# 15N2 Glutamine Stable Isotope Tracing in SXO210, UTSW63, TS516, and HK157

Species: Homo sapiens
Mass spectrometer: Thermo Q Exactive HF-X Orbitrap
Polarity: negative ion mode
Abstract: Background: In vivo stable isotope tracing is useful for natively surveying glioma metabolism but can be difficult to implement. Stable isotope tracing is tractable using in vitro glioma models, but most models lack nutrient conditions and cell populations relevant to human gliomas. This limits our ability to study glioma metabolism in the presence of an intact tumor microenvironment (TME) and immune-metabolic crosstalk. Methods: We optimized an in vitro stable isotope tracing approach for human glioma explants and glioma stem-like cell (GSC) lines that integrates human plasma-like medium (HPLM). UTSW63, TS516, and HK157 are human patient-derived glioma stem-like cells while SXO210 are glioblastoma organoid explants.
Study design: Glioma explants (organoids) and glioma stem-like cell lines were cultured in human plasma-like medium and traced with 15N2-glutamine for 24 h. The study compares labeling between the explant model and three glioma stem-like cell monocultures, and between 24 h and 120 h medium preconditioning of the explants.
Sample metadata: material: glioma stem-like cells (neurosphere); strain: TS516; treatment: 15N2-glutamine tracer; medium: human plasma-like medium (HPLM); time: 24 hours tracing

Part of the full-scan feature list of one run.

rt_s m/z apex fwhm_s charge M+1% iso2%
392 127.001 1.4e6 5 - - -
393 116.072 3.7e6 8 1 5 -
394 128.035 2.8e6 9 1 4 -
394 155.002 9.7e5 5 - - -
398 127.001 2.0e6 7 1 3 -
399 237.091 7.4e6 5 1 9 5
400 119.035 3.3e6 11 - - -
401 124.999 2.7e6 9 - - -
401 185.010 9.9e5 170 - - -
401 259.073 7.3e5 9 1 7 4
402 319.094 7.5e5 8 1 10 4
406 156.991 3.0e6 14 - - -
406 201.025 7.8e5 13 1 13 12
407 141.017 1.1e7 18 - - -
407 217.003 1.0e6 22 1 6 -
409 172.958 1.1e6 20 - - -
409 127.001 7.8e5 6 - - -
409 201.025 7.6e5 12 1 14 12
410 146.046 1.1e6 6 1 4 -
412 124.999 2.5e6 19 - - -
413 89.024 1.6e6 11 - - -
414 180.066 2.8e6 8 1 7 -
415 141.017 9.6e6 33 - - -
415 212.021 1.6e6 11 - - -
416 141.017 9.2e6 4 - - -
419 168.989 5.0e6 21 - - -
420 155.002 2.0e6 20 - - -
423 102.056 7.3e5 9 - - -
426 168.989 6.0e6 8 - - -
426 146.966 1.7e6 22 - - -
427 152.996 1.8e6 6 1 3 -
432 101.061 1.9e6 15 - - -
432 73.029 1.3e6 12 - - -
433 196.074 4.3e6 8 1 5 1
434 119.035 3.1e6 18 - - -
434 181.071 8.8e5 9 1 5 -
435 119.947 7.5e5 14 - - -
436 73.029 1.2e6 6 1 3 -
439 124.999 1.9e6 22 - - -
440 217.030 2.2e6 29 1 7 -
443 200.023 9.2e5 8 - - -
444 168.989 7.4e6 11 - - -
444 88.040 1.5e6 3 - - -
444 111.020 9.2e5 5 1 5 -
446 135.030 2.9e6 7 1 3 -
446 88.040 2.8e6 5 - - -
446 88.004 8.5e5 21 - - -
447 229.048 2.4e6 37 - - -
447 130.051 2.1e6 7 1 4 -
447 287.052 1.3e6 7 1 10 -
448 167.021 8.9e6 3 - - -
448 170.997 2.0e6 6 - - -
448 245.043 1.4e6 3 1 15 -
449 188.021 2.4e6 9 1 3 31
449 242.080 1.4e6 8 1 7 -
449 283.029 7.7e5 10 1 7 6
450 167.021 3.0e7 3 1 6 -
450 88.040 1.4e7 3 - - -
450 130.062 6.0e6 8 1 3 -
450 245.043 3.6e6 5 1 6 -
450 283.113 3.0e6 7 1 7 -
450 367.105 1.8e6 14 - - -
450 136.015 1.3e6 10 - - -
451 118.051 4.2e6 3 1 5 -
451 229.048 2.4e6 13 - - -
451 73.029 1.2e6 17 - - -
452 335.049 3.4e6 6 1 10 -
452 101.061 2.0e6 22 - - -
452 94.980 1.4e6 28 - - -
454 88.040 2.1e7 8 - - -
455 118.051 1.2e7 6 1 2 -
455 101.061 1.6e6 6 - - -
455 298.114 1.2e6 7 1 10 -
456 88.040 2.6e7 5 1 2 -
456 212.021 1.8e6 51 - - -
457 118.051 1.2e7 10 - - -
457 154.062 1.1e7 8 1 5 -
458 88.040 2.5e7 5 1 2 -
459 165.019 3.2e6 13 - - -
459 94.925 2.8e6 6 - - -
459 96.970 2.4e6 5 - - -
462 92.928 7.8e6 7 - - -
462 124.007 4.4e6 3 - - -
462 129.994 4.3e6 5 - - -
462 108.902 2.6e6 9 - - -
463 94.925 6.0e6 5 - - -
463 198.954 2.4e6 8 - - -
463 110.899 1.9e6 9 - - -
463 330.919 1.7e6 8 1 24 42
463 70.946 1.5e6 8 - - -
463 288.120 1.3e6 6 1 9 -
463 252.941 1.2e6 8 - - -
463 96.922 9.9e5 9 - - -
463 331.071 9.6e5 8 - - -
463 94.018 8.8e5 9 - - -
464 168.989 9.7e6 30 - - -
464 258.921 2.7e6 8 - - -
464 89.024 1.5e6 13 - - -
464 72.943 1.3e6 7 - - -
465 92.928 8.1e6 7 - - -
465 312.908 1.6e6 8 1 27 42
465 336.898 8.3e5 8 - - -
466 145.062 4.0e7 3 - - -
466 225.019 1.4e7 11 1 2 103
466 208.934 6.8e6 7 - - -
466 94.925 5.5e6 6 - - -
466 229.013 4.7e6 11 - - -
466 308.098 3.4e6 8 1 10 -
466 131.991 3.0e6 5 - - -
466 210.931 2.6e6 8 - - -
467 124.007 4.5e7 6 1 2 4
467 215.033 1.9e7 11 1 6 33
467 129.994 4.6e6 5 - - -
467 181.966 2.4e6 7 - - -
467 271.004 2.3e6 5 - - -
467 79.957 1.9e6 6 - - -
467 377.085 1.3e6 6 1 12 26
467 181.038 1.2e6 8 1 7 50
469 314.057 2.6e6 6 - - -
469 316.054 1.9e6 6 - - -
469 130.957 1.9e6 5 - - -
469 98.967 1.4e6 14 - - -
470 229.048 2.0e6 8 - - -
470 203.020 1.3e6 5 - - -
471 145.062 6.4e7 9 1 0 -
471 128.035 2.0e6 9 1 6 -
471 540.053 1.5e6 10 1 19 4
471 195.051 9.0e5 9 - - -
472 146.065 3.5e6 10 1 2 -
473 127.051 3.2e6 10 1 4 -
473 203.020 2.7e6 6 1 5 29
473 124.999 1.2e6 10 - - -
474 155.002 4.3e6 33 1 2 3
474 169.015 1.9e6 22 - - -
474 313.113 1.1e6 5 - - -
475 89.024 1.3e6 7 1 2 -
475 156.991 8.1e5 95 - - -
477 229.048 1.9e6 37 - - -
477 73.029 1.4e6 6 - - -
479 172.958 2.2e6 7 - - -
479 94.980 2.2e6 22 - - -
479 124.999 1.2e6 39 - - -
480 131.046 6.8e6 6 1 4 1
480 189.005 8.0e5 7 1 5 29
481 131.046 7.0e6 7 1 4 1
481 74.025 6.4e6 8 1 2 -
481 165.019 2.8e6 15 - - -
481 73.029 1.4e6 20 - - -
484 154.062 9.3e5 8 - - -
484 78.959 8.7e5 3 - - -
485 165.019 3.8e6 5 - - -
486 96.970 9.4e5 17 - - -
487 78.959 2.4e6 5 - - -
487 146.045 7.6e5 3 - - -
488 242.080 7.1e6 8 1 9 1
488 168.043 6.8e6 7 1 4 -
488 104.035 5.0e6 9 1 2 -
488 214.048 3.8e6 7 1 5 -
488 169.015 2.1e6 5 - - -
488 182.058 7.5e5 8 - - -
489 306.076 8.2e7 9 1 11 4
489 346.055 1.9e7 10 1 10 1
489 272.089 3.8e6 9 1 9 -
489 307.074 9.7e5 9 - - -
490 146.046 1.0e7 3 - - -
490 101.061 2.0e6 11 - - -
490 141.017 1.7e6 9 - - -
492 328.058 2.7e6 13 1 10 5
492 102.056 1.9e6 3 - - -
492 344.032 1.1e6 13 1 10 9
493 165.019 4.1e6 9 - - -
493 174.088 1.1e6 9 1 8 -
493 131.082 8.8e5 8 - - -
493 168.027 8.4e5 3 1 20 -
494 146.046 1.1e8 3 - - -
495 128.035 8.1e6 7 1 5 1
496 102.056 1.2e7 8 1 3 -
496 146.079 2.1e6 6 1 6 -
496 152.002 1.3e6 7 - - -
496 148.050 8.6e5 8 - - -
496 146.049 8.5e5 7 - - -
496 146.041 7.9e5 7 1 10 -
497 128.035 1.0e7 6 1 4 1
497 168.989 9.0e6 20 - - -
497 147.049 7.3e6 8 1 2 -
497 315.081 4.9e6 6 1 11 -
497 168.028 2.4e6 8 1 7 -
497 337.063 1.5e6 7 1 10 -
497 331.055 1.4e6 6 1 10 -
497 353.037 1.3e6 7 1 10 -
497 146.012 1.2e6 5 1 7 -
497 375.018 1.0e6 7 1 11 7
497 359.045 7.8e5 7 1 10 -
498 132.030 3.0e6 3 - - -
498 171.041 1.8e6 6 1 6 -
498 160.061 1.6e6 3 - - -
498 146.078 1.4e6 9 1 9 -
500 169.015 2.6e6 17 - - -
501 101.061 1.9e6 5 - - -
502 160.061 5.3e6 5 1 6 -
502 88.040 4.1e6 5 1 2 -
503 132.030 4.5e7 9 1 5 1
503 73.029 1.2e6 8 - - -
504 165.019 4.3e6 12 - - -
504 287.049 2.8e6 6 1 8 1
504 154.012 1.0e6 7 1 4 -
505 132.030 5.5e7 8 1 4 1
505 88.040 5.2e6 6 1 2 -
505 119.035 3.1e6 29 - - -
508 172.958 1.4e6 12 - - -
510 329.030 3.0e6 9 1 10 2
510 164.011 7.3e5 8 2 10 -
511 231.018 1.1e6 8 1 4 4
511 188.056 9.3e5 4 - - -
512 165.019 4.5e6 5 - - -
512 172.958 2.1e6 15 - - -
512 94.980 1.9e6 8 - - -
512 73.029 1.5e6 10 - - -
512 208.934 8.7e5 18 - - -
514 141.017 2.7e6 14 - - -
514 101.061 1.9e6 9 - - -
515 140.012 1.2e6 4 - - -
516 94.980 2.0e6 9 - - -
516 78.959 7.4e5 4 - - -
517 188.056 9.2e6 6 1 7 1
517 101.061 2.1e6 6 - - -
517 229.048 1.6e6 28 - - -
518 168.989 7.7e6 12 - - -
518 261.072 9.2e5 8 1 10 -
519 140.012 4.0e6 8 - - -
519 161.045 2.5e6 13 1 5 -
519 169.015 1.9e6 14 - - -
519 78.959 1.4e6 7 - - -
521 165.019 6.5e6 14 1 9 -
521 73.029 1.5e6 21 - - -
522 121.029 1.6e6 10 - - -
523 239.077 1.1e7 5 1 9 2
523 283.029 1.6e6 6 1 5 3
523 343.995 1.5e6 9 1 11 -
523 361.007 7.7e5 8 1 10 7
524 215.033 7.5e6 7 1 7 30
524 175.044 1.3e6 3 - - -
524 87.009 8.0e5 12 - - -
525 141.017 2.9e6 21 - - -
525 367.105 1.8e6 7 1 17 -
526 315.041 1.3e7 16 1 10 2
526 88.040 2.5e6 7 1 2 -
526 174.082 1.4e6 10 - - -
527 179.056 2.5e7 9 1 6 1
529 174.040 1.2e8 6 1 7 1
530 168.989 8.4e6 7 - - -
530 130.051 5.7e6 9 1 5 -
530 114.019 1.1e6 9 1 7 -
530 371.070 9.4e5 6 1 17 -
530 196.022 8.5e5 8 - - -
531 88.040 2.6e6 8 1 2 -
532 221.060 2.3e6 5 - - -
532 119.035 2.2e6 10 - - -
532 173.997 1.6e6 12 1 6 -
534 168.989 8.2e6 6 - - -
534 323.028 5.9e6 10 1 9 3
534 101.061 2.0e6 12 - - -
536 221.060 3.8e6 8 1 8 4
536 333.059 1.8e6 9 1 9 -
536 445.053 9.4e5 8 1 13 -
536 243.042 7.6e5 9 1 7 -
538 352.997 1.3e6 9 1 10 60
539 606.074 3.4e6 10 1 19 4
539 73.029 1.4e6 7 - - -
539 194.013 1.0e6 5 1 4 5
539 302.533 8.0e5 10 2 22 -
543 165.019 2.3e6 20 - - -
543 348.001 1.9e6 11 1 10 1
544 73.029 1.7e6 22 - - -
544 208.934 8.7e5 32 - - -
544 115.999 7.3e5 11 - - -
545 172.958 2.1e6 25 - - -
545 73.029 1.5e6 4 - - -
546 117.019 1.6e6 8 1 3 -
547 147.030 2.9e6 8 1 4 -
548 322.044 9.2e5 9 1 11 -
552 259.022 4.5e6 8 1 6 2
552 426.022 1.4e6 13 1 9 -
553 168.989 8.0e6 22 - - -
553 101.061 1.9e6 12 - - -
553 160.025 1.8e6 7 1 5 -
553 78.959 8.8e5 11 - - -
553 115.999 8.7e5 8 - - -
554 96.970 1.9e6 7 - - -
558 96.969 1.8e6 9 - - -
560 229.048 1.8e7 6 - - -
563 94.981 1.7e6 11 1 2 2
563 73.029 1.5e6 15 - - -
564 168.989 7.4e6 5 - - -
565 172.958 2.0e6 13 - - -
566 229.048 2.5e7 11 1 10 -
567 133.014 8.5e6 4 - - -
568 212.021 2.8e6 19 - - -
568 155.002 2.5e6 16 - - -
568 73.029 1.5e6 8 - - -
568 136.015 1.2e6 67 - - -
568 185.010 1.1e6 43 - - -
570 168.989 7.2e6 9 - - -
571 115.003 3.0e6 6 1 5 -
572 133.014 3.5e7 8 1 4 1
573 101.061 2.0e6 14 - - -
573 236.988 1.1e6 9 1 5 5
574 115.003 3.6e6 5 1 4 -
575 565.047 2.4e6 11 1 17 6
577 172.958 1.8e6 6 - - -
577 165.019 1.4e6 5 - - -
577 362.050 1.1e6 9 1 11 2
580 94.981 1.8e6 19 - - -
582 101.061 2.0e6 12 - - -
585 168.989 7.6e6 12 - - -
585 172.958 2.3e6 8 - - -
585 73.029 1.5e6 9 - - -
586 119.035 2.7e6 9 - - -
586 156.991 7.3e5 6 - - -
587 133.014 2.0e6 6 - - -
592 172.958 2.5e6 15 - - -
592 156.991 7.4e5 14 - - -
594 133.014 1.5e6 15 - - -
598 168.989 7.2e6 25 - - -
598 101.061 2.0e6 26 - - -
598 73.029 1.5e6 12 - - -
601 185.010 9.2e5 18 - - -
602 94.981 1.7e6 13 - - -
605 73.029 1.4e6 5 - - -
606 119.035 2.9e6 19 - - -
606 141.017 2.8e6 75 - - -
606 212.021 1.1e6 25 - - -
607 172.958 2.6e6 8 - - -
607 73.029 1.5e6 8 - - -
610 73.029 1.4e6 4 - - -
610 215.033 8.4e5 47 - - -
613 73.029 1.5e6 12 - - -
614 165.019 1.2e6 9 - - -
615 172.958 2.7e6 12 - - -
615 212.021 1.0e6 6 - - -
617 229.048 2.2e6 14 - - -
617 185.010 8.8e5 9 - - -
618 119.035 2.5e6 7 - - -
619 165.019 1.3e6 6 - - -
620 168.989 6.7e6 11 - - -
621 303.083 4.0e6 5 - - -
621 88.988 1.1e6 5 - - -
624 119.035 2.6e6 6 - - -
625 88.988 3.1e6 6 1 1 -
626 96.960 1.2e7 3 - - -
626 303.083 7.0e6 6 1 12 1
626 285.073 3.9e6 8 1 11 2
626 288.949 8.9e5 11 - - -
627 401.051 3.6e6 6 1 11 -
627 212.021 1.1e6 19 - - -
628 96.960 2.3e7 6 - - -
628 168.989 7.3e6 8 - - -
628 73.029 1.5e6 7 - - -
628 216.909 1.3e6 5 - - -
628 174.937 1.1e6 5 - - -
628 98.956 9.7e5 6 - - -
628 252.915 8.8e5 5 - - -
628 194.927 8.5e5 5 - - -
629 291.083 1.0e6 6 1 10 -
629 194.906 8.9e5 8 - - -
636 172.958 2.7e6 8 - - -
636 156.991 7.6e5 21 - - -
639 168.989 6.5e6 12 - - -
639 141.017 3.1e6 19 - - -
639 119.035 2.7e6 5 - - -
639 215.033 8.0e5 93 - - -
646 165.019 1.0e6 48 - - -
647 141.017 3.2e6 18 - - -
648 168.989 6.6e6 16 - - -
648 101.061 1.9e6 18 - - -
652 119.035 2.5e6 7 - - -
654 194.906 1.1e6 6 - - -
656 73.029 1.6e6 6 - - -
658 191.020 1.6e6 5 - - -
660 116.928 1.2e6 18 - - -
660 156.991 7.6e5 9 - - -
661 168.989 6.6e6 11 - - -
661 194.906 1.4e6 7 - - -
662 191.020 2.5e6 9 1 5 1
662 73.029 1.5e6 9 - - -
666 141.017 3.1e6 8 - - -
667 172.958 2.6e6 14 - - -
668 101.061 1.9e6 31 - - -
669 119.035 3.0e6 7 - - -
672 168.989 7.1e6 12 - - -
673 194.906 3.1e6 12 1 1 -
673 240.871 1.6e6 8 - - -
673 237.871 1.1e6 8 1 2 55
673 238.870 1.1e6 9 - - -
673 234.872 9.5e5 9 - - -
674 73.029 1.6e6 12 - - -
675 212.021 1.0e6 193 - - -
679 116.928 3.1e6 7 - - -
679 229.048 1.5e6 13 - - -
679 136.015 8.3e5 42 - - -
